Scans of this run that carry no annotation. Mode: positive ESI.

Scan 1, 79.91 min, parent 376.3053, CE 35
359.051 | 100 / 357.678 | 17 / 345.149 | 17 / 340.856 | 25 / 329.764 | 7 / 327.280 | 19 / 322.971 | 6 / 320.155 | 91 / 319.147 | 18 / 281.252 | 7 / 279.161 | 12 / 262.900 | 17 / 156.909 | 11 / 151.036 | 61

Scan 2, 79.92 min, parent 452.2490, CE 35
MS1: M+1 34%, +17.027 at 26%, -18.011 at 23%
439.874 | 17 / 436.367 | 16 / 435.412 | 72 / 434.318 | 100 / 416.324 | 52 / 409.052 | 16 / 406.260 | 34 / 394.388 | 15 / 392.242 | 21 / 389.360 | 14 / 336.770 | 14 / 278.868 | 20 / 263.847 | 17 / 250.087 | 22

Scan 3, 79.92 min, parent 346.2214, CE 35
329.154 | 29 / 328.359 | 100 / 314.822 | 14 / 309.317 | 10 / 304.685 | 4 / 297.138 | 7 / 295.111 | 15 / 275.167 | 7 / 269.063 | 15 / 191.016 | 24 / 134.959 | 5 / 123.028 | 5

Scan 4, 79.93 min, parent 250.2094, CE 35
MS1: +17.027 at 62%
240.880 | 10 / 232.116 | 71 / 223.004 | 11 / 222.061 | 35 / 209.034 | 21 / 204.234 | 18 / 192.116 | 11 / 179.213 | 8 / 174.086 | 100 / 173.175 | 50 / 162.157 | 13 / 136.168 | 10 / 116.021 | 25 / 97.883 | 8

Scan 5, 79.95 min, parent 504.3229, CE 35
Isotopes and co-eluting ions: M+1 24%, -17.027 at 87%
487.200 | 100

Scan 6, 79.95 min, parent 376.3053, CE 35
359.137 | 58 / 358.288 | 70 / 341.761 | 11 / 341.119 | 41 / 320.155 | 100 / 319.254 | 25 / 312.189 | 8 / 292.688 | 8 / 289.117 | 12 / 283.209 | 9 / 252.786 | 7 / 241.840 | 7 / 151.003 | 58 / 125.027 | 17

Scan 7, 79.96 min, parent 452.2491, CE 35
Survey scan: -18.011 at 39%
443.275 | 52 / 435.137 | 52 / 434.405 | 98 / 416.259 | 100 / 406.290 | 60 / 394.346 | 31 / 393.671 | 47 / 392.373 | 77 / 385.390 | 41 / 321.216 | 28 / 282.050 | 32 / 275.045 | 24 / 221.168 | 24 / 197.241 | 39

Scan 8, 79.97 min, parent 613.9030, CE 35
596.345 | 100 / 595.486 | 98 / 553.008 | 38 / 541.319 | 56 / 504.486 | 36 / 483.228 | 49 / 467.814 | 45 / 427.398 | 46 / 423.441 | 49 / 368.884 | 43 / 367.093 | 43 / 365.300 | 35 / 352.998 | 30 / 295.230 | 32

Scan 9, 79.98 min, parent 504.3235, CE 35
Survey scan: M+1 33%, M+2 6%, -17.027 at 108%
487.181 | 100 / 486.521 | 10

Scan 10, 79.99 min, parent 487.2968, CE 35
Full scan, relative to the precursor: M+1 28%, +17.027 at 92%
431.255 | 100 / 375.130 | 43

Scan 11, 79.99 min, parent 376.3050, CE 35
359.132 | 24 / 358.361 | 62 / 357.664 | 43 / 345.261 | 11 / 341.115 | 46 / 333.357 | 10 / 328.651 | 14 / 327.348 | 14 / 321.050 | 8 / 320.304 | 91 / 319.138 | 23 / 255.135 | 10 / 150.947 | 100 / 133.113 | 12

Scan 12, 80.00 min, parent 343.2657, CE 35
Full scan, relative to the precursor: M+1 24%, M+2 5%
327.177 | 7 / 326.234 | 100 / 308.159 | 5

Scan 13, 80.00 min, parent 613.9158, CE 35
596.298 | 100 / 595.348 | 44 / 565.101 | 73 / 555.550 | 55 / 540.499 | 69 / 539.546 | 81 / 491.249 | 65 / 456.188 | 63 / 421.385 | 66 / 408.989 | 91 / 407.256 | 44 / 342.814 | 44 / 337.406 | 46 / 327.201 | 64

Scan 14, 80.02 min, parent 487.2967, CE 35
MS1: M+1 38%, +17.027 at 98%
431.139 | 100 / 375.167 | 47

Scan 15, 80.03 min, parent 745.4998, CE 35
727.434 | 100 / 710.156 | 31 / 687.392 | 97 / 657.717 | 55 / 615.122 | 49 / 601.619 | 37 / 573.555 | 45 / 505.366 | 34 / 470.366 | 33 / 459.358 | 29 / 425.464 | 35 / 409.251 | 73 / 351.331 | 52 / 279.246 | 39

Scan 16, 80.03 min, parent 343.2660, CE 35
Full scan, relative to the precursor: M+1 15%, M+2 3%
327.160 | 5 / 326.300 | 100 / 325.347 | 5

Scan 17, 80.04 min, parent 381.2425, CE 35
363.289 | 100 / 335.369 | 7 / 321.252 | 5 / 293.314 | 5 / 170.985 | 12

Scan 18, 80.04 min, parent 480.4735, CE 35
471.778 | 51 / 463.667 | 15 / 462.357 | 100 / 449.038 | 19 / 445.100 | 33 / 434.029 | 42 / 427.033 | 31 / 420.426 | 17 / 419.336 | 27 / 416.187 | 35 / 359.128 | 19 / 351.316 | 19 / 317.327 | 19 / 265.263 | 31

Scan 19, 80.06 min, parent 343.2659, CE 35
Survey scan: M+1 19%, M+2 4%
325.241 | 100

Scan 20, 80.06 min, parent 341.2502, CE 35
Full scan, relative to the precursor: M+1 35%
323.227 | 100 / 247.236 | 5

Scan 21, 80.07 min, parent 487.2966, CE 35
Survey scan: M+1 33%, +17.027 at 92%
431.161 | 100 / 375.148 | 41

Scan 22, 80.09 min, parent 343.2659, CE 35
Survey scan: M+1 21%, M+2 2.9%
325.200 | 100

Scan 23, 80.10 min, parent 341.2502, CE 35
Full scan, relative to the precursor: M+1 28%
323.230 | 100 / 247.242 | 6

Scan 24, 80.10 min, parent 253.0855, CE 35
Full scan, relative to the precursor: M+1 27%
238.032 | 17 / 235.200 | 31 / 225.097 | 17 / 217.070 | 8 / 211.165 | 5 / 197.213 | 15 / 195.171 | 11 / 185.061 | 5 / 179.075 | 6 / 166.940 | 4 / 150.968 | 100 / 128.989 | 10 / 122.909 | 5

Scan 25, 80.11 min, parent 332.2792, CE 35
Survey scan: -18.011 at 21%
315.137 | 100 / 314.338 | 75 / 297.220 | 81 / 290.888 | 12 / 287.129 | 7 / 281.177 | 9 / 255.201 | 13 / 240.301 | 22 / 237.222 | 6 / 227.147 | 14 / 190.967 | 56 / 169.029 | 15 / 141.008 | 6 / 135.037 | 9

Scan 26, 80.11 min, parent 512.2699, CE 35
510.024 | 15 / 495.319 | 26 / 494.311 | 100 / 476.814 | 42 / 466.130 | 36 / 463.268 | 26 / 452.548 | 13 / 441.382 | 15 / 438.347 | 35 / 349.712 | 15 / 280.236 | 12 / 237.047 | 21 / 194.096 | 17 / 191.008 | 12

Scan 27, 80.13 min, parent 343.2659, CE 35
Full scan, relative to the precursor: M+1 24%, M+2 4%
325.197 | 100

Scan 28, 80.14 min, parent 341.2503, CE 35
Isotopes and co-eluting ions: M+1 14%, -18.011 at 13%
323.185 | 100 / 305.360 | 4

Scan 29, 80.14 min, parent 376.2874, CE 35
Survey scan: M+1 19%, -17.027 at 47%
358.996 | 33 / 358.171 | 98 / 341.183 | 54 / 335.119 | 9 / 320.263 | 100 / 319.188 | 31 / 291.082 | 11 / 284.931 | 15 / 264.065 | 18 / 263.089 | 18 / 204.075 | 13 / 189.025 | 9 / 151.132 | 78 / 123.042 | 9

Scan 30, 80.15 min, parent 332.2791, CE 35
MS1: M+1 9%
315.055 | 100 / 314.370 | 52 / 297.343 | 61 / 296.693 | 45 / 288.287 | 5 / 269.154 | 5 / 254.896 | 5 / 254.175 | 7 / 250.303 | 6 / 240.212 | 14 / 229.897 | 5 / 191.059 | 58 / 146.926 | 6 / 139.017 | 5

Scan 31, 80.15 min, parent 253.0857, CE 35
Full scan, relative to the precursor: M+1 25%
237.981 | 18 / 235.192 | 30 / 225.168 | 26 / 217.172 | 6 / 210.017 | 6 / 197.078 | 31 / 195.041 | 12 / 193.191 | 7 / 177.063 | 7 / 155.163 | 8 / 150.986 | 100 / 141.166 | 12 / 103.062 | 5 / 95.070 | 5

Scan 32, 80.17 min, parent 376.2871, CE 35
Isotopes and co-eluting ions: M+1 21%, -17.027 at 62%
359.103 | 54 / 358.244 | 48 / 341.103 | 100 / 332.316 | 16 / 320.144 | 96 / 319.139 | 44 / 316.135 | 10 / 289.221 | 9 / 264.109 | 14 / 259.275 | 11 / 157.137 | 10 / 154.854 | 14 / 151.043 | 65 / 137.176 | 12

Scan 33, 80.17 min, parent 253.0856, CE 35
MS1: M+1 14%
238.104 | 20 / 235.214 | 25 / 225.044 | 21 / 217.139 | 7 / 209.214 | 5 / 207.073 | 5 / 197.095 | 19 / 195.032 | 8 / 179.060 | 5 / 177.058 | 6 / 151.011 | 100 / 140.945 | 5 / 129.055 | 7 / 123.021 | 6

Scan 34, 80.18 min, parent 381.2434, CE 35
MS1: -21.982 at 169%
363.273 | 100 / 335.098 | 4 / 323.161 | 6 / 321.177 | 5 / 170.997 | 4

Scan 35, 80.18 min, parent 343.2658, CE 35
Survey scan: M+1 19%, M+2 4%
327.231 | 8 / 326.267 | 100

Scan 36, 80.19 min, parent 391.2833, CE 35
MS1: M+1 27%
374.328 | 81 / 357.332 | 11 / 351.302 | 11 / 346.336 | 10 / 343.326 | 15 / 309.348 | 9 / 279.711 | 37 / 278.322 | 10 / 178.901 | 9 / 172.045 | 8 / 167.993 | 14 / 166.982 | 48 / 150.070 | 57 / 148.984 | 100

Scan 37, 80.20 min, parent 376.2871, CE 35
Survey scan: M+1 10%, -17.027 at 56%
359.037 | 52 / 358.415 | 40 / 348.331 | 12 / 345.239 | 10 / 344.381 | 12 / 341.191 | 62 / 340.141 | 14 / 320.127 | 100 / 319.164 | 18 / 289.272 | 12 / 263.725 | 12 / 168.976 | 20 / 151.022 | 48 / 132.955 | 13

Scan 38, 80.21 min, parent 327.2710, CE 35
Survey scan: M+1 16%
312.299 | 12 / 311.245 | 100 / 293.352 | 5 / 283.205 | 8 / 255.111 | 14 / 252.915 | 54 / 251.002 | 42 / 249.172 | 10 / 187.115 | 7 / 183.116 | 6 / 174.889 | 12 / 158.856 | 5 / 111.055 | 5 / 98.963 | 4

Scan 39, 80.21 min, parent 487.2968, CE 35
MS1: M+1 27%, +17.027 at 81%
442.325 | 5 / 432.225 | 100 / 431.090 | 18 / 376.313 | 29

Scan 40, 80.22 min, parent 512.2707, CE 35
495.505 | 62 / 494.357 | 100 / 493.557 | 64 / 477.214 | 61 / 476.142 | 81 / 467.231 | 88 / 465.498 | 71 / 457.560 | 43 / 443.335 | 38 / 370.030 | 76 / 354.022 | 47 / 310.118 | 42 / 309.063 | 41 / 294.342 | 68

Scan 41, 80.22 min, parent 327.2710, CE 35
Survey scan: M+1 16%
311.290 | 10 / 310.200 | 100 / 292.067 | 5 / 282.288 | 5 / 128.841 | 4

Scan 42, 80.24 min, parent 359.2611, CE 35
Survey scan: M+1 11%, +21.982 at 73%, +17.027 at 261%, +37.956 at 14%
341.195 | 100 / 323.196 | 5 / 315.073 | 5 / 247.283 | 7

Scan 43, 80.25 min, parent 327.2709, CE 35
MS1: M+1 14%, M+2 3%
312.251 | 4 / 311.261 | 100 / 297.209 | 5 / 283.037 | 7 / 255.229 | 13 / 252.880 | 82 / 251.032 | 23 / 229.245 | 5 / 197.148 | 9 / 183.022 | 9 / 180.980 | 9 / 174.839 | 9 / 144.955 | 4 / 123.009 | 7

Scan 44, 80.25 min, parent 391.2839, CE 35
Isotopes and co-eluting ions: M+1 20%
375.061 | 30 / 374.231 | 54 / 364.420 | 21 / 357.276 | 8 / 356.404 | 18 / 351.247 | 17 / 330.240 | 8 / 295.039 | 10 / 280.012 | 20 / 279.080 | 33 / 257.097 | 8 / 167.016 | 24 / 149.934 | 35 / 148.978 | 100

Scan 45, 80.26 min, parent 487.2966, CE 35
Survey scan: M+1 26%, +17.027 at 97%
471.550 | 5 / 470.808 | 11 / 442.172 | 7 / 432.285 | 100 / 431.371 | 30 / 376.049 | 35 / 375.257 | 16

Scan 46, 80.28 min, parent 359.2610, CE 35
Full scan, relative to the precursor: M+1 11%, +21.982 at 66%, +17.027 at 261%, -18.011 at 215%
341.261 | 100 / 323.188 | 10 / 314.797 | 7 / 265.309 | 12 / 251.282 | 12 / 247.217 | 4

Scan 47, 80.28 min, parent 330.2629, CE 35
313.276 | 71 / 312.163 | 100 / 299.085 | 12 / 294.862 | 10 / 285.000 | 9 / 280.988 | 5 / 272.007 | 4 / 270.906 | 5 / 270.185 | 5 / 256.061 | 7 / 254.084 | 9 / 240.952 | 9 / 184.086 | 6 / 175.036 | 7

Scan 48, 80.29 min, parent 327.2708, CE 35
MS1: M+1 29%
312.281 | 8 / 311.143 | 100 / 293.056 | 7 / 286.219 | 5 / 283.157 | 9 / 279.167 | 5 / 255.162 | 23 / 253.005 | 44 / 250.964 | 29 / 249.297 | 7 / 215.176 | 5 / 196.987 | 4 / 182.915 | 6 / 175.013 | 9

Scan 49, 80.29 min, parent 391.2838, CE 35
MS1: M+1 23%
375.234 | 28 / 374.222 | 31 / 364.392 | 4 / 360.985 | 5 / 347.718 | 11 / 342.900 | 14 / 280.202 | 9 / 247.923 | 4 / 181.218 | 6 / 168.143 | 10 / 166.965 | 15 / 150.105 | 33 / 148.997 | 100 / 123.052 | 7

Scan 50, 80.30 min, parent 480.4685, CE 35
462.543 | 100 / 436.207 | 27 / 435.407 | 19 / 423.302 | 66 / 422.469 | 22 / 421.241 | 18 / 406.442 | 21 / 392.319 | 32 / 379.226 | 30 / 362.941 | 17 / 360.700 | 30 / 337.292 | 16 / 321.232 | 17 / 250.282 | 18

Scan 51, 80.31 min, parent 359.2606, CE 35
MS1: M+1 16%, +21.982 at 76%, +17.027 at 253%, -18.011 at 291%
341.306 | 100 / 323.195 | 5 / 315.253 | 6 / 265.192 | 12 / 254.998 | 7 / 211.100 | 4

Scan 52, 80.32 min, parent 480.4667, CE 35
463.268 | 47 / 462.398 | 100 / 444.077 | 19 / 431.119 | 15 / 424.517 | 13 / 423.329 | 29 / 420.358 | 23 / 417.198 | 16 / 409.148 | 11 / 382.344 | 11 / 380.459 | 13 / 285.002 | 10 / 261.929 | 11 / 209.211 | 24

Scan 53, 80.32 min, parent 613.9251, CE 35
596.531 | 45 / 595.294 | 100 / 497.733 | 20 / 482.582 | 38 / 439.125 | 19 / 435.403 | 20 / 425.309 | 20 / 409.109 | 29 / 352.991 | 17 / 351.407 | 34 / 323.282 | 22 / 293.239 | 20 / 269.283 | 22 / 237.069 | 26

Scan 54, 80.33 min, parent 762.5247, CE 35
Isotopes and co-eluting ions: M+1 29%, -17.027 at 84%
745.915 | 47 / 744.688 | 77 / 730.436 | 37 / 719.633 | 41 / 716.920 | 100 / 649.397 | 29 / 616.666 | 37 / 587.164 | 44 / 578.818 | 31 / 571.204 | 32 / 535.527 | 37 / 473.831 | 35 / 457.407 | 33 / 381.134 | 68

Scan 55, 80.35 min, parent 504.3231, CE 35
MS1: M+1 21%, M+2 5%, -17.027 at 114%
487.169 | 100

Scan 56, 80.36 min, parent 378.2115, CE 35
369.325 | 12 / 361.103 | 46 / 360.229 | 100 / 332.412 | 26 / 314.322 | 12 / 297.170 | 14 / 290.235 | 35 / 289.213 | 30 / 237.152 | 22 / 187.241 | 14 / 153.183 | 18 / 140.889 | 22 / 122.952 | 12 / 121.144 | 15

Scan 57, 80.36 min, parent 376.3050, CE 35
359.240 | 34 / 358.309 | 81 / 341.081 | 45 / 339.980 | 13 / 330.099 | 13 / 327.197 | 12 / 320.184 | 100 / 319.243 | 45 / 281.153 | 11 / 264.133 | 7 / 255.029 | 8 / 182.995 | 6 / 151.134 | 32 / 113.080 | 6

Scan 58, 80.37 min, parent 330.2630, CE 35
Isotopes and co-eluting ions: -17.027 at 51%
313.126 | 100 / 312.225 | 89 / 310.884 | 9 / 299.060 | 23 / 295.208 | 39 / 288.233 | 7 / 285.038 | 6 / 281.091 | 8 / 271.886 | 10 / 270.197 | 6 / 267.249 | 12 / 252.955 | 7 / 196.872 | 6 / 195.128 | 8

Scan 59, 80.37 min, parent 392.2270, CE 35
374.266 | 75 / 350.259 | 7 / 337.019 | 7 / 332.236 | 7 / 314.897 | 10 / 304.265 | 10 / 280.103 | 11 / 279.257 | 22 / 261.010 | 12 / 167.063 | 48 / 162.926 | 8 / 149.945 | 39 / 149.022 | 100 / 122.148 | 7

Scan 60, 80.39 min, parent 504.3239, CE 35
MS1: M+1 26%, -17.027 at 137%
487.171 | 100

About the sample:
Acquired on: LTQ-FT (Thermo Fisher Scientific)
Sample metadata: blank injection
Study: LC-MS analysis of parsley
